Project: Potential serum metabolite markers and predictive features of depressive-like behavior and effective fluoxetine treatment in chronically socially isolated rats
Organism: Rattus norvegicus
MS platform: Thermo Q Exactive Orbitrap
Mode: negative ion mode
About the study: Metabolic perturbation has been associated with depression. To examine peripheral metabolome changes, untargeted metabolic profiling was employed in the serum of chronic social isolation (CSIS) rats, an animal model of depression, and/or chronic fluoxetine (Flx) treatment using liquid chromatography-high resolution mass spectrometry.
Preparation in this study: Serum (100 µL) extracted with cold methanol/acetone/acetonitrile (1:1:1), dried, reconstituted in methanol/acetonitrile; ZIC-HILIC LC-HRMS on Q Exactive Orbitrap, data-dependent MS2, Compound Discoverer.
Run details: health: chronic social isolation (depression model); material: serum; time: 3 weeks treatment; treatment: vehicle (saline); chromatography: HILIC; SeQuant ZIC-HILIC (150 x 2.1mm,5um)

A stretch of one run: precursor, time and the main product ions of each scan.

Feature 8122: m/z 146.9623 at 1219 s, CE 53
{"peak_mz": [129.0184,125.0404,118.9678,101.9163,96.0226,90.9721,89.0248,61.9883],
 "rel_int": [0.048,0.043,0.187,0.047,0.036,0.124,0.046,1.000]}

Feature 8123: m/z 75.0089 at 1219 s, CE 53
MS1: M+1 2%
{"peak_mz": [75.0089,51.5070],
 "rel_int": [1.000,0.071]}

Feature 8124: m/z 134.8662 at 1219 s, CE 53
{"peak_mz": [134.8668,89.0252,85.8760,59.9537],
 "rel_int": [1.000,0.111,0.109,0.097]}

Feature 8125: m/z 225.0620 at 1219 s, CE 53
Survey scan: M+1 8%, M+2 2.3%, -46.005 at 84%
{"peak_mz": [180.0072,167.9445,147.9356,142.8894,90.0490,86.9008,77.9563,62.8925],
 "rel_int": [0.973,0.963,1.000,0.911,0.910,0.958,0.790,0.841]}

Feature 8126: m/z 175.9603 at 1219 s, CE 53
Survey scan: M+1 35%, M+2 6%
{"peak_mz": [146.9628,118.9675,83.0274,77.1083],
 "rel_int": [0.397,1.000,0.320,0.303]}

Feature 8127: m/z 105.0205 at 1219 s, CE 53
{"peak_mz": [92.3384,91.5692,90.6830,74.6488,63.5775,63.3921],
 "rel_int": [1.000,0.904,0.899,0.871,0.924,0.764]}

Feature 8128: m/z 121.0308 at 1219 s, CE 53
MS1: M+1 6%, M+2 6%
{"peak_mz": [121.0308,91.9738,82.2617,73.7856],
 "rel_int": [1.000,0.216,0.130,0.129]}

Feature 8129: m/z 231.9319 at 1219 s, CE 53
{"peak_mz": [161.7088,152.0610,136.3863,128.9160,121.6525,109.8082,94.1962,90.4736,80.7591,78.7779],
 "rel_int": [0.929,0.848,1.000,0.962,0.918,0.985,0.951,0.765,0.759,0.910]}

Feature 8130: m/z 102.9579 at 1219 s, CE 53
{"peak_mz": [74.0548,73.0296,64.9015,62.9104,59.0137,57.0344],
 "rel_int": [0.390,0.898,0.356,0.318,1.000,0.807]}

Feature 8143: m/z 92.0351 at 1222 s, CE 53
{"peak_mz": [92.0351,83.7049,70.4536,68.7978,67.4194,51.0528],
 "rel_int": [1.000,0.097,0.094,0.097,0.098,0.085]}

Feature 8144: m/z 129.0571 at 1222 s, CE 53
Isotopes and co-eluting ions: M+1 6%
{"peak_mz": [129.0579,105.9651,93.9756,91.9748,84.9437,70.9878,55.8979],
 "rel_int": [0.523,0.344,0.354,0.360,1.000,0.311,0.289]}

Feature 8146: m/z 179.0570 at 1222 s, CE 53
{"peak_mz": [122.9606,122.8955,87.0094,57.9754],
 "rel_int": [1.000,0.690,0.680,0.648]}
